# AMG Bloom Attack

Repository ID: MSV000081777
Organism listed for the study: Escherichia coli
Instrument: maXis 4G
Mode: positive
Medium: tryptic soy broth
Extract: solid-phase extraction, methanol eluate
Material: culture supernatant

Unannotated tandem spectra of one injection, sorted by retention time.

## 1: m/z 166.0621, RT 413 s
{"mz_values": [166.0616, 149.0678, 149.0484, 149.0376, 148.0804, 126.0487, 125.0624, 124.0602, 123.0626, 122.0524, 118.8811, 98.0745, 84.9365, 83.0412, 81.0527],
 "intensity_values": [100, 8, 7, 6, 6, 5, 6, 76, 6, 7, 7, 6, 8, 8, 5]}

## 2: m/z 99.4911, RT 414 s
{"mz_values": [97.9863, 96.9894, 92.9789, 87.9828, 74.9164],
 "intensity_values": [6, 100, 5, 13, 4]}

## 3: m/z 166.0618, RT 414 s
{"mz_values": [166.0617, 140.0826, 139.0985, 137.0836, 132.0241, 125.0521, 124.0611, 124.0405, 121.0345, 120.0523, 107.0363, 85.0081, 84.0387, 82.0107],
 "intensity_values": [89, 13, 21, 19, 9, 28, 100, 9, 9, 31, 12, 8, 8, 14]}

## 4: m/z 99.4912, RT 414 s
{"mz_values": [97.9861, 97.0242, 96.9892, 87.9856, 83.9803],
 "intensity_values": [39, 12, 100, 87, 20]}

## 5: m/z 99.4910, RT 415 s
{"mz_values": [97.9829, 96.9895, 87.9870, 74.9209],
 "intensity_values": [7, 100, 66, 7]}

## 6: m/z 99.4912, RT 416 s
{"mz_values": [96.9893, 92.2048, 90.5734, 87.9850],
 "intensity_values": [100, 8, 10, 11]}

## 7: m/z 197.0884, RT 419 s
{"mz_values": [197.0886, 190.9493, 178.0437, 171.0822, 168.0432, 154.0529, 137.0395, 134.0698, 124.0844, 118.9200, 101.9190, 100.0568, 98.0393],
 "intensity_values": [100, 4, 4, 6, 5, 9, 9, 5, 9, 5, 5, 7, 6]}

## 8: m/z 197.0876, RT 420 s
{"mz_values": [197.0869, 180.0610, 170.1020, 169.0996, 169.0423, 157.1500, 157.0612, 156.9493, 154.0416, 153.0149, 148.0824, 137.0193, 124.0842, 100.0491, 98.0772, 83.0476],
 "intensity_values": [100, 9, 9, 23, 9, 9, 11, 4, 31, 7, 8, 9, 11, 5, 10, 17]}

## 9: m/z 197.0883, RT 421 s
{"mz_values": [197.0859, 188.9578, 169.1014, 155.0426, 154.0296, 141.1118, 100.0538, 98.0389, 96.0618],
 "intensity_values": [100, 6, 8, 9, 10, 9, 16, 7, 9]}

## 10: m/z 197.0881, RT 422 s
{"mz_values": [197.0867, 174.9157, 169.1053, 157.0443, 154.0428, 141.1078, 124.0846, 123.0777],
 "intensity_values": [100, 5, 9, 6, 8, 7, 7, 5]}

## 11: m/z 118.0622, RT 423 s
{"mz_values": [118.0634, 114.9527, 104.9218, 94.9230, 93.9329, 92.9252, 76.9187],
 "intensity_values": [100, 6, 8, 17, 7, 7, 19]}

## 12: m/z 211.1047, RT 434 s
{"mz_values": [211.1052, 184.0853, 183.0989, 155.0497, 154.0471, 151.0752, 142.0359, 138.1032, 133.9401, 98.0381, 87.0827, 86.0785],
 "intensity_values": [100, 4, 6, 4, 4, 5, 3, 6, 3, 10, 7, 17]}

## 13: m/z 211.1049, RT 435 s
{"mz_values": [211.1062, 194.0751, 183.1120, 183.0647, 182.0926, 169.0417, 168.1232, 166.0874, 158.0524, 157.0081, 154.0470, 151.0590, 145.9817, 114.0689, 98.0395, 86.0794, 83.0699],
 "intensity_values": [100, 3, 3, 4, 4, 6, 4, 6, 2, 6, 9, 4, 4, 4, 6, 23, 5]}

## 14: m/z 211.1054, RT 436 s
{"mz_values": [211.1062, 197.0475, 194.0902, 183.1132, 182.0571, 173.9442, 171.0750, 170.1701, 168.0428, 165.1057, 156.0761, 155.1301, 154.0422, 154.0083, 150.0675, 139.9461, 127.0622, 119.0400, 108.0533, 98.0406, 86.0901, 86.0778],
 "intensity_values": [100, 4, 4, 10, 3, 5, 3, 4, 9, 2, 5, 3, 4, 3, 3, 3, 3, 11, 4, 3, 10, 17]}

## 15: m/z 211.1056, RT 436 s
{"mz_values": [211.1059, 194.0858, 185.0351, 183.1119, 168.0443, 165.0607, 158.9527, 155.0536, 154.0435, 153.0457, 150.0378, 138.0860, 119.0295, 114.0667, 98.0437, 86.0797],
 "intensity_values": [100, 4, 3, 5, 4, 4, 5, 4, 11, 6, 5, 5, 4, 18, 7, 15]}

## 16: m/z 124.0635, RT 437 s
{"mz_values": [124.0640, 117.9925, 107.0386, 106.0520, 83.0485],
 "intensity_values": [100, 1, 2, 2, 3]}

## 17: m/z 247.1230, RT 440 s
{"mz_values": [222.9667, 206.1095, 205.0711, 199.9500, 165.0765, 148.0580, 134.9449, 125.0646, 124.0631, 107.9505, 107.0337],
 "intensity_values": [8, 22, 7, 15, 9, 4, 9, 21, 100, 18, 7]}

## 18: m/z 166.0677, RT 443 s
{"mz_values": [166.0659, 160.9512, 148.9382, 148.0588, 148.0384, 147.9592, 147.0611, 126.9602, 125.0603, 124.0638, 124.0325, 120.0664, 107.0401, 84.0262, 83.9162],
 "intensity_values": [72, 7, 7, 7, 5, 4, 3, 2, 12, 100, 13, 4, 8, 3, 6]}

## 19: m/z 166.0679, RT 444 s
{"mz_values": [148.0638, 126.0425, 125.9562, 125.0645, 125.0333, 124.0652, 123.0680, 121.0545, 120.9529, 120.0594, 109.0537, 106.9300, 81.0522],
 "intensity_values": [6, 5, 4, 12, 4, 100, 4, 5, 3, 16, 4, 4, 10]}

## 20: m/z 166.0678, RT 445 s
{"mz_values": [166.0685, 160.9172, 150.0530, 148.0602, 147.0519, 139.1027, 139.0696, 137.0401, 127.0256, 125.9922, 125.0593, 124.0642, 123.0646, 120.0576, 109.0563, 108.0366, 107.0362, 84.0345, 83.0442],
 "intensity_values": [100, 6, 5, 4, 8, 5, 6, 5, 5, 6, 20, 98, 7, 3, 6, 6, 7, 9, 6]}

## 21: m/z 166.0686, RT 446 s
{"mz_values": [166.0680, 151.0586, 148.0585, 147.9232, 142.9428, 137.0736, 136.0471, 125.0641, 124.0658, 109.0342, 107.0376],
 "intensity_values": [100, 5, 16, 6, 6, 7, 6, 10, 98, 5, 9]}

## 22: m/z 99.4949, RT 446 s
{"mz_values": [97.9913, 96.9927, 87.9871, 86.9834],
 "intensity_values": [12, 100, 62, 13]}

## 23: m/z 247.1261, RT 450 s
{"mz_values": [239.8409, 221.1100, 207.1032, 199.9552, 189.0770, 181.9415, 180.0359, 179.0877, 177.0424, 166.0683, 158.0622, 155.0490, 136.0591, 125.0731, 125.0579, 124.0639, 121.0816, 120.0641, 83.0450],
 "intensity_values": [6, 7, 5, 6, 9, 9, 7, 8, 8, 8, 13, 10, 7, 8, 7, 100, 6, 4, 7]}

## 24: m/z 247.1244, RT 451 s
{"mz_values": [245.0915, 218.1044, 200.9551, 185.0541, 175.9418, 162.8791, 161.0823, 145.0547, 125.0626, 124.0661],
 "intensity_values": [7, 12, 14, 12, 7, 12, 10, 9, 9, 100]}

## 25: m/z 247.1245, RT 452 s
{"mz_values": [230.0700, 207.1056, 206.0240, 203.0200, 194.9478, 189.0865, 176.9660, 173.9474, 163.9351, 152.9664, 148.0647, 124.0655, 124.0305, 107.9525],
 "intensity_values": [9, 5, 13, 19, 9, 22, 9, 9, 8, 11, 13, 100, 11, 20]}

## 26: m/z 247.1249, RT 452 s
{"mz_values": [247.1252, 217.0531, 206.9797, 206.1072, 205.0875, 205.0383, 204.0634, 200.8676, 189.0410, 165.0906, 151.0609, 149.9211, 148.0618, 125.9877, 125.0701, 124.0670, 120.0578],
 "intensity_values": [22, 10, 13, 20, 9, 9, 5, 7, 8, 9, 8, 10, 9, 6, 9, 100, 22]}

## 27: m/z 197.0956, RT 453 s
{"mz_values": [197.0988, 172.9126, 154.0501, 131.9533, 100.0587, 98.0459],
 "intensity_values": [100, 4, 22, 8, 9, 13]}

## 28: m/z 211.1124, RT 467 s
{"mz_values": [211.1132, 195.0508, 194.9639, 194.0861, 183.1198, 170.9106, 155.1346, 154.0517, 154.0210, 148.0194, 138.0997, 98.0444, 86.0834],
 "intensity_values": [100, 6, 7, 4, 10, 2, 4, 9, 4, 5, 4, 5, 13]}

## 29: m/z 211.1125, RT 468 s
{"mz_values": [211.1127, 178.0337, 171.9283, 169.0442, 151.0453, 119.0428, 114.0765, 98.0453, 87.0871, 86.0820, 83.0772],
 "intensity_values": [100, 5, 4, 3, 5, 4, 6, 7, 4, 21, 7]}

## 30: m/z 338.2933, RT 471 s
{"mz_values": [338.2941, 322.2704, 321.2717, 303.2591, 282.2404, 268.2257, 261.2192, 212.1584, 198.1547, 184.1432, 167.1183, 163.1244, 156.1147, 149.1084, 141.1045, 135.0979, 128.0922, 125.1122, 121.0843, 114.0732, 111.1013, 97.0875, 95.0709, 86.0481, 85.0884, 83.0722, 83.0342, 79.0446],
 "intensity_values": [100, 10, 34, 24, 7, 9, 9, 5, 7, 8, 6, 5, 10, 15, 5, 6, 7, 11, 7, 18, 22, 29, 8, 13, 13, 15, 6, 9]}

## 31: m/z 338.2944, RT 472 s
{"mz_values": [338.2935, 322.2727, 321.2705, 304.2561, 303.2630, 282.2430, 254.2088, 226.1935, 205.1649, 167.1208, 153.1036, 153.0822, 151.1289, 149.1083, 142.1000, 135.0958, 125.0771, 121.0852, 114.0742, 111.1021, 111.0653, 109.0838, 100.0588, 97.0869, 95.0704, 83.0732, 83.0342, 81.0594],
 "intensity_values": [100, 6, 38, 4, 32, 12, 8, 5, 4, 5, 4, 4, 4, 10, 6, 9, 4, 10, 10, 18, 5, 6, 8, 15, 13, 9, 5, 11]}

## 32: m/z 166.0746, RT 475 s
{"mz_values": [166.0750, 150.0480, 148.0686, 147.9626, 138.0818, 126.0625, 125.0736, 125.0511, 124.0703, 123.1050, 123.0666, 108.0296, 107.0451, 85.0170, 84.9269, 84.0326],
 "intensity_values": [100, 5, 9, 3, 6, 15, 13, 10, 71, 8, 6, 8, 5, 8, 7, 17]}

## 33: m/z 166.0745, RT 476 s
{"mz_values": [166.0746, 150.0550, 148.0677, 126.0344, 125.0739, 125.0587, 124.9551, 124.0696, 124.0363, 123.0722, 120.0710, 107.0443, 95.0468, 84.0318, 83.0531, 80.9355, 79.0442],
 "intensity_values": [94, 6, 6, 4, 10, 8, 3, 100, 3, 10, 8, 5, 6, 8, 6, 4, 7]}

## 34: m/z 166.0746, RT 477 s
{"mz_values": [166.0731, 148.0679, 148.0267, 140.0609, 139.1021, 125.0579, 124.0693, 123.0767, 122.0674, 120.0630, 107.0491, 103.0359, 83.0497],
 "intensity_values": [80, 6, 5, 3, 5, 4, 100, 5, 4, 4, 9, 3, 9]}

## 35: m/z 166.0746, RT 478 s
{"mz_values": [166.0753, 150.0935, 148.0668, 147.0708, 125.0760, 125.0570, 124.0705, 122.0666, 121.0516, 107.0451, 85.0263, 84.0332, 83.0480],
 "intensity_values": [77, 6, 3, 3, 4, 6, 100, 5, 4, 9, 6, 14, 5]}

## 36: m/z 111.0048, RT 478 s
{"mz_values": [109.0022, 106.9959, 105.9997, 102.0028, 98.9827, 97.9916, 96.9950, 92.0332, 87.9902],
 "intensity_values": [3, 17, 64, 7, 5, 10, 100, 4, 18]}

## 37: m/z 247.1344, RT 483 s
{"mz_values": [244.0806, 235.8604, 230.1618, 229.1148, 212.8545, 206.1171, 205.0784, 181.9520, 165.0905, 161.0747, 149.0671, 148.0685, 142.1891, 139.9460, 134.0060, 125.0711, 124.0687, 107.0466, 98.0480, 83.0784],
 "intensity_values": [12, 6, 5, 8, 5, 6, 7, 6, 7, 7, 14, 9, 5, 5, 8, 7, 100, 6, 8, 9]}

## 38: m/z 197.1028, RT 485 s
{"mz_values": [197.1034, 195.0898, 188.0101, 169.1154, 156.1529, 154.1449, 153.0454, 145.0510, 141.1185, 124.8329, 124.1013, 123.0768, 96.0329, 83.0764, 81.0586],
 "intensity_values": [100, 7, 9, 5, 6, 6, 11, 6, 10, 5, 4, 7, 7, 7, 7]}

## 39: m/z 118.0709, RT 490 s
{"mz_values": [118.0698, 94.9274, 92.9377, 91.0170, 76.9189],
 "intensity_values": [100, 7, 8, 5, 6]}

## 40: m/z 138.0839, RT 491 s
{"mz_values": [138.0835, 122.0675, 121.0520, 110.0492, 109.0527, 106.9223, 98.0697, 97.0668],
 "intensity_values": [100, 9, 14, 10, 11, 12, 10, 9]}

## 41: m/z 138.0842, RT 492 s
{"mz_values": [138.0856, 116.9634, 105.9862, 96.0421, 80.9360],
 "intensity_values": [100, 16, 17, 14, 10]}

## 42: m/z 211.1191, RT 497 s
{"mz_values": [211.1202, 195.0816, 194.0794, 183.1217, 170.1681, 168.9537, 168.0598, 154.0622, 153.0847, 119.0458, 114.0777, 111.0567, 110.0834, 98.0455, 97.0837, 86.0882],
 "intensity_values": [100, 5, 3, 5, 5, 5, 11, 7, 3, 4, 5, 6, 4, 10, 5, 17]}

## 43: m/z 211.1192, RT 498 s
{"mz_values": [211.1195, 183.1283, 172.0962, 171.0880, 170.1673, 168.0591, 138.1118, 98.0504, 97.0645, 97.0420, 86.0863, 86.0152],
 "intensity_values": [100, 15, 5, 5, 8, 8, 9, 5, 4, 3, 7, 5]}

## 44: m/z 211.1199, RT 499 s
{"mz_values": [211.1190, 209.1058, 192.0806, 170.1707, 168.0579, 166.1019, 154.0451, 153.0475, 150.0440, 137.0704, 137.0171, 86.0849, 86.0729],
 "intensity_values": [100, 7, 4, 11, 13, 10, 7, 7, 6, 7, 7, 7, 8]}

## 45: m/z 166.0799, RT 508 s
{"mz_values": [166.0811, 150.0458, 149.0556, 148.0717, 148.0450, 125.0680, 124.0737, 124.0483, 123.0714, 122.0646, 121.0648, 120.0676, 115.9541, 108.0451, 107.0489, 84.0307, 84.0094, 83.0522, 80.9403],
 "intensity_values": [80, 4, 4, 13, 3, 10, 100, 4, 4, 2, 3, 7, 4, 2, 4, 5, 3, 13, 3]}

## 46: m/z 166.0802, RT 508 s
{"mz_values": [166.0801, 150.0311, 148.0798, 138.0726, 136.0830, 126.0554, 125.0622, 124.0735, 124.0384, 123.0766, 122.0550, 120.0662, 109.0361, 107.0490, 106.0557, 85.0359, 84.9503, 84.0362, 83.0507, 82.9318, 82.0170, 79.0461],
 "intensity_values": [91, 5, 8, 3, 4, 5, 14, 100, 3, 7, 3, 6, 5, 9, 4, 4, 4, 5, 4, 3, 4, 3]}

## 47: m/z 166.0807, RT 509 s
{"mz_values": [166.0802, 139.1142, 126.0840, 126.0642, 125.0706, 125.0589, 124.0744, 120.0672, 107.0496, 84.0681, 84.0341, 83.0523, 83.0191, 82.0174, 80.9439],
 "intensity_values": [77, 3, 4, 4, 9, 8, 100, 7, 2, 2, 3, 3, 2, 3, 3]}

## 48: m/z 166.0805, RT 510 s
{"mz_values": [166.0806, 148.0692, 147.0782, 139.1117, 139.0715, 136.0834, 125.0687, 124.0722, 124.0383, 123.8372, 123.0801, 107.0528, 85.0334, 84.0292, 82.0175, 81.0334],
 "intensity_values": [84, 8, 3, 6, 2, 3, 15, 100, 6, 3, 4, 5, 3, 6, 5, 8]}

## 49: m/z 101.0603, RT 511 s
{"mz_values": [101.0602, 98.7498, 98.4980, 97.9954],
 "intensity_values": [100, 3, 8, 16]}

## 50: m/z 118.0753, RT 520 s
{"mz_values": [118.0743, 115.9617, 112.9437, 94.9348, 93.9532, 78.9331, 76.9252],
 "intensity_values": [100, 6, 8, 26, 7, 4, 12]}

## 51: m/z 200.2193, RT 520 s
{"mz_values": [200.2196, 160.0749, 157.0587, 115.0808, 84.9281, 82.9248],
 "intensity_values": [100, 6, 9, 7, 8, 10]}
